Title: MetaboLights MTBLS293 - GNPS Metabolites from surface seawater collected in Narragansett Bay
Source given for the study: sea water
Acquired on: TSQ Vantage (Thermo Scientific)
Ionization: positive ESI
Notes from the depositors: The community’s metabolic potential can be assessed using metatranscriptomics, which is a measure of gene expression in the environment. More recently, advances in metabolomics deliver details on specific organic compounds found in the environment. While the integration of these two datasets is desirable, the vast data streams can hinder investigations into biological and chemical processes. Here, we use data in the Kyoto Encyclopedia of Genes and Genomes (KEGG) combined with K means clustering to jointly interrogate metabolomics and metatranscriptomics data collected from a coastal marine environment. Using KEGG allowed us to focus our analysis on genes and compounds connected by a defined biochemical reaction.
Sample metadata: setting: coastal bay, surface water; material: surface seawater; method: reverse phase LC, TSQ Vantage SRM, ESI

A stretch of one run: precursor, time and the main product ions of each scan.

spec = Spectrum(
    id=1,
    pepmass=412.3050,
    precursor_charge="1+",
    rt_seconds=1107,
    productMz=[130.9579,157.1863,171.0154,183.1930,197.1052,201.0823,205.2282,211.0760,217.1398,219.1485,223.2284,229.1646,233.1532,241.0895,251.1087,261.1394,262.7380,263.2710,281.1267,285.0059,299.2342,313.2097,317.0540,331.1804,349.2156,377.0891,394.0479,395.1285],
    int=[0.07,0.05,0.07,0.24,0.05,0.26,0.06,0.05,0.09,0.47,0.05,0.13,0.13,0.07,0.24,0.05,0.05,0.12,0.22,0.05,1.00,0.11,0.29,0.24,0.13,0.09,0.31,0.08]
)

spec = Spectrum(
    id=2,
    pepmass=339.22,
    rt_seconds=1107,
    productMz=[134.9952,137.1724,139.0490,150.9748,153.1289,173.0819,181.0513,187.1696,193.1093,196.1237,205.1339,210.9036,233.1915,234.0998,239.0604,249.2719,256.2887,265.0409,279.2272,285.1917,289.2471,293.1908,293.9938,297.1550,303.2155,307.2347,313.8580,321.1937],
    int=[0.04,0.04,0.02,0.04,0.03,0.03,0.14,0.02,0.02,0.07,0.20,0.02,0.03,0.02,0.03,0.02,0.06,0.06,0.13,0.02,0.08,0.07,0.04,0.02,0.05,0.35,0.02,1.00]
)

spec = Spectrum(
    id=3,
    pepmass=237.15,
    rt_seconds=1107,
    productMz=[116.9477,118.8672,122.9935,124.9595,131.0269,138.9893,140.9825,151.0774,154.9255,157.1505,159.1460,162.9641,167.1182,173.0628,177.1316,181.0824,183.0134,187.2344,191.0662,193.2045,194.9773,196.0356,201.0554,205.1427,209.1014,219.0315,223.2252,224.9346],
    int=[0.03,0.03,0.02,0.03,0.03,0.03,0.06,0.03,0.03,0.08,0.13,0.04,0.03,0.11,0.26,0.04,0.33,0.04,0.13,0.04,0.17,0.10,0.26,0.36,0.11,1.00,0.02,0.03]
)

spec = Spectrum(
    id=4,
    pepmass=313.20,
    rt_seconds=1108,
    productMz=[118.9930,135.1300,144.8977,149.0747,169.0662,171.2040,180.9654,182.9681,185.1846,201.0111,204.9689,211.1282,221.1351,225.0548,229.0732,239.0909,241.0860,243.1907,253.2098,257.0858,263.0835,267.1489,271.0994,277.1896,281.1810,285.1656,295.1476,296.9383],
    int=[0.05,0.04,0.04,0.10,0.09,0.05,0.08,0.05,0.10,0.05,0.05,0.08,0.04,0.04,0.05,0.14,0.11,0.06,0.21,0.09,0.15,0.27,0.08,0.36,0.29,0.08,1.00,0.06]
)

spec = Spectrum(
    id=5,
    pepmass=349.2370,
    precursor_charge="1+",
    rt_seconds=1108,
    productMz=[133.0745,160.9632,165.0252,167.0950,171.1210,185.1243,189.2424,193.1973,197.2086,201.1168,215.2540,221.1171,233.0532,235.2770,253.1093,257.2245,263.0973,267.3066,281.1471,291.1054,295.2384,299.1369,303.2686,313.0985,314.2928,317.1373,331.1403,340.1313],
    int=[0.02,0.02,0.03,0.02,0.04,0.04,0.02,0.03,0.02,0.05,0.03,0.02,0.04,0.02,0.03,0.03,0.07,0.02,0.22,0.02,0.03,0.63,0.04,0.17,0.02,0.37,1.00,0.02]
)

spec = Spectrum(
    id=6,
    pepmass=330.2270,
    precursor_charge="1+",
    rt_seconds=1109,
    productMz=[112.9792,133.1020,143.0405,159.1816,186.1564,188.1143,202.1478,215.0273,231.1189,234.8005,238.8654,244.1554,255.0008,256.0661,266.9849,269.9361,273.3407,276.2418,284.2878,285.0430,288.0250,290.3374,294.1120,295.0322,298.2263,312.1806,312.9821,321.2276],
    int=[0.06,0.10,0.10,0.06,0.15,0.08,0.10,0.10,0.10,0.06,0.05,0.17,0.06,0.11,0.15,0.13,0.16,0.12,0.17,0.32,0.14,0.12,0.11,0.08,0.08,1.00,0.55,0.27]
)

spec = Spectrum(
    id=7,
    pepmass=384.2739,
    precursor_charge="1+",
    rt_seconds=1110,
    productMz=[121.1111,153.0726,160.8535,183.2143,211.0765,219.2493,233.2228,240.8672,250.9209,253.1175,263.2046,272.2059,281.1574,284.1302,299.2255,301.1634,313.0655,317.0787,321.2620,331.1465,339.2812,348.2812,348.9783,355.7128,357.1208,363.0018,366.1242,366.6606],
    int=[0.10,0.25,0.05,0.04,0.07,0.06,0.07,0.06,0.42,0.05,0.16,0.08,0.14,0.05,0.81,0.06,0.22,1.00,0.48,0.54,0.07,0.12,0.83,0.04,0.05,0.04,0.28,0.20]
)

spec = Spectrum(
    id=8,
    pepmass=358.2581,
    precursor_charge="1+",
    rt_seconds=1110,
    productMz=[276.0885,277.1680,294.2790,295.0277,298.1172,309.1878,312.9335,323.2885,338.9575,340.1030,341.2089],
    int=[0.02,0.18,0.02,1.00,0.02,0.01,0.16,0.01,0.01,0.04,0.02]
)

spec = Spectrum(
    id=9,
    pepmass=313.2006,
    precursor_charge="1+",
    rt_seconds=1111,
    productMz=[104.0128,165.2027,180.0544,200.1787,202.0534,208.1507,217.9978,224.2615,226.1272,228.0069,229.2821,230.2657,233.1607,234.1485,237.0945,240.2039,251.2681,254.2737,268.2139,272.3313,277.8564,279.1981,281.1749,282.0724,283.0229,296.0392,297.0768,304.8947],
    int=[0.05,0.13,0.06,0.14,0.05,0.09,0.05,0.06,0.16,0.10,0.11,0.09,0.08,0.06,0.06,0.05,0.07,0.07,0.15,0.13,0.08,0.08,0.07,0.23,0.10,1.00,0.07,0.22]
)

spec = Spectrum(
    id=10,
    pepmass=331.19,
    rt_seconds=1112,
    productMz=[116.9470,128.8776,131.1373,143.1528,155.1367,167.1016,169.0997,171.1361,173.0914,182.9617,195.0774,197.1305,199.0147,211.0266,215.1435,221.1031,229.1378,235.0965,239.1744,253.2426,257.1310,263.2556,271.2049,275.2152,281.1756,295.1194,299.1034,313.0653],
    int=[0.08,0.16,0.07,0.08,0.11,0.14,0.18,0.14,0.07,0.14,0.09,0.22,0.13,0.18,0.08,0.35,0.12,0.17,0.33,0.08,0.13,0.14,0.19,0.10,0.27,0.19,0.91,1.00]
)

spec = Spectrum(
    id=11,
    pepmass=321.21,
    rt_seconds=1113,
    productMz=[116.9959,129.0188,131.1373,133.0538,134.8816,145.0320,149.0368,156.0084,159.1219,161.0096,163.0491,169.1191,177.0597,187.0040,211.2153,219.0166,229.1629,231.2171,235.0437,247.2274,255.2532,261.1013,271.2057,275.1904,285.1412,289.0530,293.1861,303.0496],
    int=[0.03,0.02,0.03,0.02,0.03,0.05,0.22,0.03,0.21,0.13,0.03,0.04,1.00,0.06,0.11,0.03,0.32,0.02,0.06,0.31,0.02,0.03,0.02,0.04,0.05,0.03,0.02,0.20]
)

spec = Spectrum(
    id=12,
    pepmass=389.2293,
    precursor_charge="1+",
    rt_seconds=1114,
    productMz=[155.1419,162.1562,164.8043,175.0959,176.8632,180.0966,188.9158,201.0957,219.0968,220.2424,220.9517,222.1507,281.2514,291.1589,292.2502,313.3344,314.1497,318.9571,320.2729,327.2375,331.0775,340.2902,354.3138,355.2556,360.4095,372.2085,373.0978,381.8614],
    int=[0.15,0.15,0.10,0.10,0.10,0.64,0.11,0.39,0.30,0.10,0.16,0.11,0.17,0.17,0.38,0.21,0.18,0.44,0.53,0.15,0.11,0.16,0.19,0.15,0.16,1.00,0.22,0.16]
)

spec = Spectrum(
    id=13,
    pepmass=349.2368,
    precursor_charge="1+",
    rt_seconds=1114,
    productMz=[151.8561,175.1974,193.9309,195.1124,198.2007,205.1989,213.2309,224.0961,230.1415,240.1546,263.2564,264.0634,271.9096,281.2202,282.1161,292.2624,299.2857,300.1756,304.2333,309.0707,314.1682,315.1541,317.3229,318.1353,322.1815,331.1278,332.0577,333.1861],
    int=[0.04,0.04,0.04,0.05,0.06,0.04,0.06,0.04,0.07,0.09,0.05,0.08,0.06,0.09,0.38,0.06,0.26,0.57,0.05,0.10,0.48,0.09,0.11,0.31,0.04,0.15,1.00,0.10]
)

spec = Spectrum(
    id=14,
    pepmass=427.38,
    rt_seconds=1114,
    productMz=[128.9373,141.1846,207.1743,241.2925,242.0705,251.1224,254.9477,261.9775,268.9619,283.3066,287.0934,291.1975,299.3449,301.0631,311.0390,315.2618,330.1530,335.1068,343.0677,345.1502,351.1582,364.2468,369.0941,381.1368,383.0738,408.8012,410.3373,418.4778],
    int=[0.58,0.11,0.07,0.13,0.06,0.10,0.13,0.18,1.00,0.06,0.60,0.05,0.07,0.20,0.07,0.07,0.09,0.10,0.07,0.15,0.06,0.11,0.06,0.30,0.05,0.36,0.06,0.12]
)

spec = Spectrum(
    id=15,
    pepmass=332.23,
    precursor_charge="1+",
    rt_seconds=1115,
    productMz=[139.0439,161.1201,170.0343,173.0046,174.1399,184.0883,198.1992,203.1224,212.0291,213.9838,216.0511,230.2185,236.2800,239.1665,240.2783,253.2828,254.1579,258.1277,264.1663,271.1823,272.2054,281.1758,282.2068,296.2240,299.1666,300.1916,313.3062,314.1386],
    int=[0.08,0.04,0.05,0.05,0.04,0.05,0.04,0.04,0.07,0.04,0.05,0.03,0.07,0.04,0.10,0.04,0.12,0.04,0.13,0.04,0.06,0.08,0.24,0.05,0.15,1.00,0.06,0.63]
)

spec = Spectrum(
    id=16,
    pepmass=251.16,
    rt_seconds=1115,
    productMz=[109.0014,117.0563,121.0877,134.9975,145.1785,153.0620,159.0284,163.0791,167.1062,170.9855,172.9860,176.1449,176.9576,181.1178,183.0975,190.9923,195.1422,201.2098,205.2140,207.0721,209.1317,215.1680,218.9810,220.9067,221.8329,223.1787,233.0832,242.1666],
    int=[0.05,0.05,0.06,0.05,0.05,0.07,0.06,0.08,0.04,0.05,0.13,0.05,0.08,0.06,0.23,0.10,0.06,0.40,0.15,0.08,0.10,0.10,0.27,0.09,0.06,0.09,1.00,0.05]
)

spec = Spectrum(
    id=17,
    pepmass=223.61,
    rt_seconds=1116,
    productMz=[71.9121,93.0199,106.9392,120.9613,123.0595,145.0140,148.9725,150.0503,159.1285,163.1917,164.9372,169.0569,176.9831,179.1980,180.9885,181.9674,182.9205,187.1295,191.0843,195.1658,202.0146,203.0691,205.0831,206.0943,207.1687,207.9710],
    int=[0.02,0.01,0.01,0.02,0.03,0.06,0.02,0.01,0.01,0.04,0.11,0.03,0.21,0.02,0.06,0.03,0.06,0.07,0.04,0.03,0.01,1.00,0.45,0.05,0.04,0.02]
)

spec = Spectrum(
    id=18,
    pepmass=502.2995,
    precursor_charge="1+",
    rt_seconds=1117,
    productMz=[145.0526,156.9918,213.0900,231.1856,305.2001,315.2432,316.8261,323.1844,358.3887,362.0468,389.8431,416.2440,420.7923,455.4776,465.9405,467.2377,485.6616],
    int=[0.02,0.01,0.09,0.07,0.04,0.01,0.01,0.19,0.03,0.02,0.03,0.02,0.03,0.02,0.04,1.00,0.03]
)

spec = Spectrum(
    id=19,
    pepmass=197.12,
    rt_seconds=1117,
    productMz=[107.0216,119.0396,133.0809,135.0220,137.1037,141.0594,151.1260,155.0997,156.0108,160.9775,165.0396,169.0686,176.2196,179.0698,182.0777],
    int=[0.04,0.01,0.04,0.45,0.01,0.03,0.02,0.03,0.02,0.13,0.01,0.03,0.04,1.00,0.02]
)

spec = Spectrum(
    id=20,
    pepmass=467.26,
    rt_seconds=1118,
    productMz=[145.0260,159.1473,160.9602,171.1110,173.0012,183.1314,185.0286,187.1800,189.0602,195.0443,211.1465,213.0809,223.1686,225.1098,231.2394,239.1905,245.0121,247.1408,255.1633,261.1528,303.2735,305.1704,321.2032,339.0045,375.2579,413.3646,431.3066,449.1665],
    int=[0.15,0.12,0.11,0.30,0.12,0.17,0.18,0.14,0.14,0.12,0.22,0.65,0.11,0.14,0.25,0.17,0.11,0.11,0.14,0.11,0.14,1.00,0.12,0.17,0.11,0.30,0.51,0.58]
)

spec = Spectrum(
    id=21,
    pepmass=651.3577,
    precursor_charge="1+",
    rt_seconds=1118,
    productMz=[235.2877,270.0407,321.2647,373.2450,373.7903,374.9586,376.3023,400.6551,413.3138,419.1166,453.0977,471.7021,472.7342,489.2319,491.1731,511.8889,534.6529,550.7053,571.2500,605.4813,607.3977,614.8085,615.3779,631.2512,633.0852,634.2040],
    int=[0.27,0.09,0.25,0.54,0.12,0.07,0.29,0.30,0.19,0.35,0.42,0.16,0.19,0.30,0.19,0.29,0.24,0.39,0.05,0.13,0.32,0.21,0.16,0.11,1.00,0.08]
)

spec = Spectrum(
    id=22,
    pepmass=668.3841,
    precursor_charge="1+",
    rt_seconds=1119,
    productMz=[217.1680,279.0067,327.1596,345.0802,363.8035,374.6747,376.2812,386.9405,389.4357,390.2964,408.1128,423.2390,426.9484,435.9585,440.4450,471.2674,488.4838,512.4292,587.1956,614.8825,622.3640,624.4989,631.9911,633.1486,633.6609,637.7103,650.6362,651.1371],
    int=[0.04,0.06,0.65,0.04,0.03,0.12,0.06,0.03,0.07,0.11,0.04,0.07,0.07,0.06,0.07,1.00,0.41,0.07,0.03,0.04,0.04,0.07,0.18,0.63,0.04,0.05,0.42,0.30]
)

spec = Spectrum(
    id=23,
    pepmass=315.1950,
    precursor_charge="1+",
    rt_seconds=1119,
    productMz=[105.0165,119.0171,128.9036,130.9694,143.1359,145.0670,147.1031,159.0794,161.0183,166.9954,181.1111,185.1322,195.0483,201.1230,206.9967,213.1321,221.0706,223.1388,235.0693,237.0997,241.1721,249.0866,255.2796,259.2530,261.1462,269.1759,279.0584,297.1637],
    int=[0.10,0.09,0.06,0.06,0.10,0.08,0.08,0.07,0.09,0.14,0.09,0.31,0.07,0.21,0.17,0.08,0.06,0.10,0.14,0.11,0.15,0.27,0.07,0.06,0.17,0.12,0.23,1.00]
)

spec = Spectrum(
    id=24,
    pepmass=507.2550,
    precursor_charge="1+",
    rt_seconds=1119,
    productMz=[165.0028,203.1136,233.1614,237.8862,252.2452,259.0157,264.8962,323.7456,329.3926,345.1842,358.9344,397.0586,403.2350,409.2872,410.8302,415.1429,423.1336,426.3619,427.0473,444.4529,446.9859,461.1360,468.8291,471.2173,472.0632,480.4858,489.0988,498.0724],
    int=[0.05,0.56,0.11,0.09,0.12,1.00,0.13,0.22,0.13,0.65,0.09,0.10,0.07,0.15,0.12,0.07,0.22,0.05,0.16,0.07,0.20,0.13,0.22,0.26,0.13,0.07,0.33,0.21]
)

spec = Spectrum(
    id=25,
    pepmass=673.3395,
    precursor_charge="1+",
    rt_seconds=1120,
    productMz=[347.1043,365.0965,421.1738,511.3188,512.2801],
    int=[0.02,0.05,0.03,1.00,0.11]
)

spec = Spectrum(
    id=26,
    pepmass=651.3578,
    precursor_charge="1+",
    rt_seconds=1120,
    productMz=[217.2735,225.1506,235.1715,247.0547,274.1531,277.2455,281.3279,319.0605,327.2993,373.1229,389.0669,423.3397,465.9926,472.3553,501.0408,507.2455,529.4075,531.2017,540.9095,550.1670,554.3763,560.2135,579.1258,607.9733,615.3239,617.0637,620.2816,634.4280],
    int=[0.05,0.12,0.08,0.16,0.15,0.17,0.14,0.18,0.20,0.05,0.13,0.29,0.11,0.33,0.08,0.24,0.10,0.15,0.11,0.09,0.05,0.06,0.09,0.19,0.09,0.31,0.06,1.00]
)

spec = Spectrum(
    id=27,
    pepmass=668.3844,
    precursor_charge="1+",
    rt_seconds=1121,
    productMz=[235.1618,309.1823,319.2314,327.0816,327.6596,328.3171,345.2950,356.2497,389.3361,471.1028,472.1788,488.2902,489.1973,508.1333,513.5106,515.1505,532.9734,559.3356,589.4494,616.1165,622.4865,624.1794,631.1467,633.2532,634.1630,634.6778,651.1589,651.9866],
    int=[0.14,0.23,0.13,0.32,0.07,0.42,0.21,0.13,0.07,0.45,1.00,0.10,0.07,0.14,0.09,0.11,0.07,0.15,0.18,0.07,0.12,0.07,0.20,0.25,0.82,0.22,0.64,0.66]
)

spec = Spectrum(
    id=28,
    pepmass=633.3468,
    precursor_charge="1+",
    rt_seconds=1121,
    productMz=[201.0921,203.0478,235.2887,261.0213,277.1244,289.3510,293.2526,305.2401,307.3225,309.2135,313.3360,315.2042,319.1737,325.2062,339.3864,343.2259,351.3542,361.2916,363.2390,379.3005,393.2134,399.1526,405.3716,417.2791,435.2819,453.2110,471.1936,615.1222],
    int=[0.03,0.04,0.08,0.03,0.08,0.06,0.05,0.06,0.06,0.53,0.03,0.04,0.05,0.18,0.05,0.17,0.04,0.08,0.13,0.07,0.18,0.10,0.08,0.58,0.61,1.00,0.26,0.10]
)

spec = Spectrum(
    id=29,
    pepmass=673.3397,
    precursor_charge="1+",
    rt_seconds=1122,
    productMz=[347.0751,365.0810,421.0988,511.2605,512.2670],
    int=[0.02,0.05,0.03,1.00,0.27]
)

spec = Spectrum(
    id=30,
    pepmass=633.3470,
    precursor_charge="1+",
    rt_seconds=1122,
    productMz=[236.1678,264.2888,270.9986,278.2128,309.1534,310.2436,322.1749,326.2773,343.3279,344.2457,351.1804,362.2342,376.2824,380.0699,389.2800,393.9791,399.4225,400.2869,406.2970,417.2420,418.2863,435.1382,436.3250,453.2894,454.2433,472.3201,616.6189,622.4698],
    int=[0.09,0.09,0.12,0.11,0.50,0.43,0.10,0.18,0.12,0.09,0.09,0.13,0.14,0.15,0.12,0.13,0.22,0.22,0.26,0.30,0.57,0.14,0.57,0.51,1.00,0.37,0.12,0.13]
)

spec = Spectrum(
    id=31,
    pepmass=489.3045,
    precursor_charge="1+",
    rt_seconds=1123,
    productMz=[210.1662,235.1699,261.0367,297.1719,327.1010,340.9880,344.9359,362.0820,364.1370,365.0766,375.1819,378.9211,383.2684,387.1610,390.0926,391.1980,402.6722,410.0938,427.3174,429.2881,431.2231,443.5314,453.3214,453.9084,457.5103,471.2187,471.9996,474.0742],
    int=[0.13,0.12,0.04,0.03,0.31,0.05,0.24,0.06,0.06,0.04,0.12,0.04,0.08,0.12,0.05,0.09,0.04,0.07,0.15,0.47,0.09,0.28,0.18,0.11,0.06,1.00,0.06,0.09]
)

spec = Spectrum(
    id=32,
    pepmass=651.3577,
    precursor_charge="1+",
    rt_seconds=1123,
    productMz=[207.0049,250.9996,275.1482,305.2122,310.8333,351.1264,367.1918,371.0930,388.9539,404.9099,405.4171,437.1339,438.7784,440.1638,454.0661,461.1707,476.3623,494.9600,524.5522,525.7042,528.5834,547.4521,561.0494,582.1500,617.0406,635.2482],
    int=[0.06,0.13,0.17,0.03,0.02,0.04,0.05,0.07,0.03,0.19,0.15,0.03,0.05,0.09,0.11,0.09,0.08,0.05,0.14,0.06,0.01,0.04,0.13,0.10,0.15,1.00]
)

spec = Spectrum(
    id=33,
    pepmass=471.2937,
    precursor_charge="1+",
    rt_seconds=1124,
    productMz=[217.1339,227.1140,235.1207,241.2341,247.2951,263.2023,277.1834,289.3277,297.2252,301.2405,305.1852,307.3783,309.2100,315.2630,317.0880,325.2947,337.1674,343.3026,345.3087,347.3157,351.1889,361.2374,379.0824,393.3213,399.2455,417.3139,435.2733,453.1566],
    int=[0.13,0.07,0.19,0.05,0.05,0.05,0.09,0.05,0.05,0.04,0.05,0.12,1.00,0.06,0.05,0.14,0.10,0.22,0.07,0.04,0.05,0.11,0.11,0.05,0.06,0.34,0.32,0.56]
)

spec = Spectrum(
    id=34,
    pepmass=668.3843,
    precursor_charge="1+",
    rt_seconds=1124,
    productMz=[262.1480,264.2619,264.8105,309.2686,320.8870,345.2527,365.3235,443.2811,446.1001,457.6943,472.4470,473.2268,491.2179,508.9706,509.6668,517.1898,527.1221,527.9160,550.1816,552.2759,589.4821,590.2904,624.1960,633.3398,635.2032,651.2452,652.7056,661.3688],
    int=[0.05,0.03,0.08,0.04,0.03,0.93,0.02,0.03,0.03,0.02,0.03,0.05,0.04,0.08,0.05,0.07,0.02,0.05,0.02,0.02,1.00,0.08,0.01,0.04,0.14,0.02,0.10,0.06]
)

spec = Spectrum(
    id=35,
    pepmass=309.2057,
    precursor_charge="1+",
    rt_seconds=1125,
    productMz=[118.9293,123.1391,135.0749,174.9777,179.0590,217.1478,235.1910,237.0567,249.1382,263.2302,273.2431,291.1208,292.1880],
    int=[0.01,0.01,0.01,0.01,0.02,0.01,0.03,0.01,0.01,0.05,0.03,1.00,0.14]
)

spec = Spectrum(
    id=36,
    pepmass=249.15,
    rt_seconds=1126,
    productMz=[123.1014,128.9883,130.9610,134.9531,145.0526,147.0436,149.0567,152.9904,161.0381,166.9728,169.1379,171.0306,174.9350,185.0735,187.1266,189.0956,193.0785,195.0509,203.0979,205.1066,207.0227,213.0472,217.0723,221.0228,231.1006],
    int=[0.01,0.02,0.03,0.03,0.04,0.02,0.02,0.02,0.02,0.02,0.04,0.05,0.02,0.10,0.04,0.04,0.02,0.19,0.08,0.10,0.02,0.72,0.01,0.02,1.00]
)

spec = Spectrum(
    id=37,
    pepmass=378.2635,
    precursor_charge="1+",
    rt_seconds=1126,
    productMz=[134.9767,149.1185,154.9771,159.1392,161.0215,169.1990,171.0709,181.1159,185.1115,187.1227,192.9704,209.1765,219.0876,235.2620,241.1851,251.2283,261.1546,269.2856,279.0614,288.6806,297.1557,315.1516,333.0648,342.0793,359.1339,360.1924,361.0353,368.7459],
    int=[0.03,0.02,0.11,0.02,0.11,0.02,0.10,0.03,0.03,0.02,0.17,0.04,0.02,0.02,0.02,0.41,0.07,0.06,0.16,0.02,0.51,1.00,0.08,0.02,0.03,0.40,0.11,0.02]
)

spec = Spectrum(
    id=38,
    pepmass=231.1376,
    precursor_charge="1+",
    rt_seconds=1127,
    productMz=[104.9234,110.9522,116.9787,118.8779,121.0675,129.0401,130.9407,132.9928,135.0632,143.0300,145.0831,146.9961,148.9899,153.0787,157.0560,159.0934,161.0475,163.0215,167.0224,169.0650,171.0408,175.1492,185.0807,187.1756,189.1088,195.0178,203.0875,213.0846],
    int=[0.01,0.02,0.05,0.03,0.02,0.05,0.07,0.04,0.03,0.04,0.03,0.08,0.05,0.01,0.04,0.03,0.06,0.02,0.03,0.09,0.28,0.04,0.40,0.06,0.04,0.25,0.24,1.00]
)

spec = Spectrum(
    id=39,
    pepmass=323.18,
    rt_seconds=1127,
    productMz=[109.0561,132.9947,135.0480,145.0536,147.0631,149.0312,157.1487,159.1779,161.0868,175.0686,178.9138,187.1175,189.0956,195.1514,213.1834,223.0099,231.1485,234.0512,235.1831,247.1263,249.1443,253.0719,263.2401,271.1149,288.0988,289.0836,305.1425,306.2169],
    int=[0.06,0.06,0.06,0.05,0.07,0.09,0.08,0.05,0.05,0.06,0.05,0.08,0.05,0.06,0.10,0.08,0.17,0.08,0.07,0.05,0.19,0.16,0.22,0.36,0.12,1.00,0.38,0.18]
)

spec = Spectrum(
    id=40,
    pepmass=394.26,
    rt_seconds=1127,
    productMz=[135.1311,174.9035,178.8743,181.1727,185.0356,189.1376,197.1492,205.2423,211.1086,219.9753,246.9592,249.0884,254.0953,267.0219,287.2953,290.3224,295.1875,308.1435,313.2191,331.0661,344.0476,346.2973,348.9780,352.1608,357.9668,376.1120,376.8326,385.3016],
    int=[0.02,0.02,0.02,0.04,0.02,0.02,0.03,0.03,0.02,0.02,0.02,0.02,0.02,0.04,0.02,0.02,0.08,0.02,0.48,0.48,0.02,0.01,1.00,0.02,0.03,0.10,0.08,0.05]
)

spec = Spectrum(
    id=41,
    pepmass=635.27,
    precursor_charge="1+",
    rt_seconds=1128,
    productMz=[285.7561,299.1611,308.9151,313.2065,316.2817,350.1682,369.2573,387.0643,409.1158,419.3188,451.3393,454.2877,461.1996,461.9008,472.3923,482.1488,507.2166,521.3721,528.9340,529.5900,530.3401,543.3443,563.1685,577.3135,588.8556,598.9775,617.0673,617.6901],
    int=[0.13,0.14,0.21,0.25,0.11,0.12,0.11,0.94,0.20,0.21,0.10,0.46,0.09,0.10,0.16,0.21,0.14,0.10,0.12,0.13,0.31,0.16,0.13,0.15,0.24,0.10,1.00,0.10]
)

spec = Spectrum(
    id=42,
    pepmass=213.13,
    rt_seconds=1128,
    productMz=[116.9567,118.9448,128.9659,131.0580,141.0206,143.0121,145.0635,152.9745,154.9009,156.9737,166.9705,168.9917,170.9759,177.0343,180.0186,183.1722,185.0947,195.0785,198.1376],
    int=[0.03,0.01,0.06,0.01,0.05,0.06,0.02,0.07,0.02,0.05,0.09,0.77,0.32,0.01,0.01,0.04,0.73,1.00,0.02]
)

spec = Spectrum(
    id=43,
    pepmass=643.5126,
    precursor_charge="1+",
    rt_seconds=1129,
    productMz=[243.1457,287.2826,301.1599,324.6512,383.2391,385.0972,387.9829,391.3322,399.1391,401.1198,441.3222,459.0592,475.4689,502.2136,539.3247,544.2451,545.1515,556.9847,571.4454,574.5137,583.3571,584.8852,587.1061,589.2483,589.7651,607.3912,624.9673,625.5063],
    int=[0.12,0.07,0.06,0.08,0.08,0.09,0.05,0.05,0.06,0.09,0.05,0.07,0.06,0.07,0.10,0.06,0.08,0.06,0.07,0.06,0.10,0.06,0.17,0.69,0.07,0.36,1.00,0.37]
)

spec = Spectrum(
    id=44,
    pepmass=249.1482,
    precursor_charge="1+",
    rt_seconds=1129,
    productMz=[117.8641,129.1507,129.9899,146.0305,147.9905,161.0582,162.0282,168.0543,169.8627,171.1864,172.1788,182.1406,185.1147,186.0230,188.0767,193.1341,194.2169,196.0584,203.1219,204.0849,206.1082,206.9535,214.0966,222.1031,231.1173,232.0648,232.9645,241.0686],
    int=[0.03,0.02,0.02,0.01,0.03,0.02,0.06,0.03,0.04,0.01,0.05,0.01,0.02,0.08,0.03,0.01,0.03,0.32,0.01,0.15,0.06,0.02,0.95,0.01,0.02,1.00,0.03,0.01]
)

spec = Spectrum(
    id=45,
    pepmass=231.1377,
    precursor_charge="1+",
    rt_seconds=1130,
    productMz=[106.9952,118.0558,120.8950,129.0792,129.8935,132.0380,145.9810,147.0862,148.0693,149.1255,150.1146,157.8716,159.0701,159.9217,161.9117,170.0764,171.1423,172.1462,176.1180,184.9713,186.0792,188.0956,189.9836,190.9254,196.0013,203.1749,204.1375,214.1168],
    int=[0.03,0.02,0.02,0.03,0.06,0.04,0.02,0.04,0.02,0.02,0.03,0.02,0.03,0.03,0.02,0.05,0.04,0.15,0.04,0.08,0.35,0.10,0.06,0.02,0.24,0.03,0.28,1.00]
)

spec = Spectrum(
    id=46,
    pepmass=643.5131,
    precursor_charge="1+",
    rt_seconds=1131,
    productMz=[231.0729,343.3448,363.7264,386.1776,390.8000,395.1927,401.0685,441.9771,499.5579,512.5571,554.4996,565.4200,567.2560,568.3405,572.5981,578.9750,584.3896,585.9625,589.3692,590.2473,598.0804,603.1145,608.4205,612.2789,615.9598,620.8904,626.1875,627.0630],
    int=[0.10,0.08,0.15,0.07,0.12,0.22,0.07,0.10,0.11,0.15,0.22,0.05,0.08,0.09,0.12,0.10,0.14,0.18,0.05,0.15,0.08,0.07,0.05,0.04,0.10,0.06,1.00,0.19]
)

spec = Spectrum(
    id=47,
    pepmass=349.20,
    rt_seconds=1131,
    productMz=[170.9327,183.0697,195.1039,201.1811,203.1784,205.0694,219.1549,229.0432,257.1388,269.0042,281.1207,283.1597,289.2749,295.2818,299.1477,303.0336,307.1868,313.1312,313.8660,317.2019,318.3774,319.2455,321.9977,330.3317,331.1240,331.6664,332.2839,339.8331],
    int=[0.03,0.03,0.03,0.02,0.02,0.03,0.05,0.03,0.03,0.03,0.04,0.03,0.07,0.05,0.22,0.17,0.03,0.12,0.02,0.11,0.03,0.03,0.02,0.03,1.00,0.03,0.03,0.03]
)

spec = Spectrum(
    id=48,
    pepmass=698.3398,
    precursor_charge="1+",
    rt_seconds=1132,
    productMz=[196.8711,233.1180,237.1991,239.0000,241.0366,313.2905,331.3333,362.8691,363.9500,374.8298,385.2250,389.0215,451.1439,496.3333,509.4167,536.0695,550.9531,555.4101,556.9456,636.2909,652.1457,652.7426,660.2526,667.8788,680.0756,680.7766],
    int=[0.16,0.07,0.12,0.02,0.10,0.09,0.03,0.05,0.08,0.10,0.16,0.47,0.21,0.02,0.04,0.20,0.52,0.43,0.36,0.06,0.33,0.28,0.12,0.37,1.00,0.40]
)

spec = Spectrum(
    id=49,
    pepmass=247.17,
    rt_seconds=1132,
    productMz=[91.0819,104.9435,117.0592,118.9545,128.9209,131.0296,132.9610,142.9835,144.9278,146.9384,148.9722,154.9756,157.1200,159.0436,161.0729,169.0468,173.0790,175.1549,176.8629,181.0756,183.0902,185.0418,187.1684,201.0786,205.0880,211.0558,219.0818,229.0857],
    int=[0.04,0.06,0.03,0.03,0.07,0.12,0.13,0.07,0.46,0.10,0.03,0.06,0.03,0.06,0.05,0.14,0.04,0.02,0.02,0.02,0.10,0.18,0.24,0.26,0.06,0.78,0.02,1.00]
)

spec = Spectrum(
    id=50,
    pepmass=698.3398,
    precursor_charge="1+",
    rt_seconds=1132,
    productMz=[226.2041,268.9323,323.3185,331.8636,357.0925,391.2380,393.2917,397.4512,399.2126,451.0724,504.8719,552.0810,553.1441,560.0208,583.2787,601.2609,649.2563,660.8167,663.3208,667.0585,667.5892,676.6744,681.2374,682.3334],
    int=[0.04,0.13,0.22,0.03,0.22,0.08,0.06,0.07,0.06,0.43,0.10,0.07,0.14,0.26,0.05,0.13,0.42,0.13,0.14,0.17,0.09,0.15,1.00,0.01]
)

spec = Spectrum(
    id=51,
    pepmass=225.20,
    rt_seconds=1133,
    productMz=[82.9643,94.9387,100.0163,108.9313,111.0342,123.1063,144.8300,147.0042,148.9900,154.9981,157.0726,160.9169,165.0251,166.2013,169.1697,175.0732,176.2264,178.9877,181.1411,183.0856,183.8389,189.1344,192.8731,197.0560,204.0653,204.7704,207.1077,213.1299],
    int=[0.02,0.03,1.00,0.02,0.04,0.05,0.02,0.02,0.04,0.02,0.03,0.02,0.05,0.05,0.07,0.04,0.02,0.07,0.07,0.07,0.13,0.07,0.07,0.10,0.11,0.11,0.57,0.09]
)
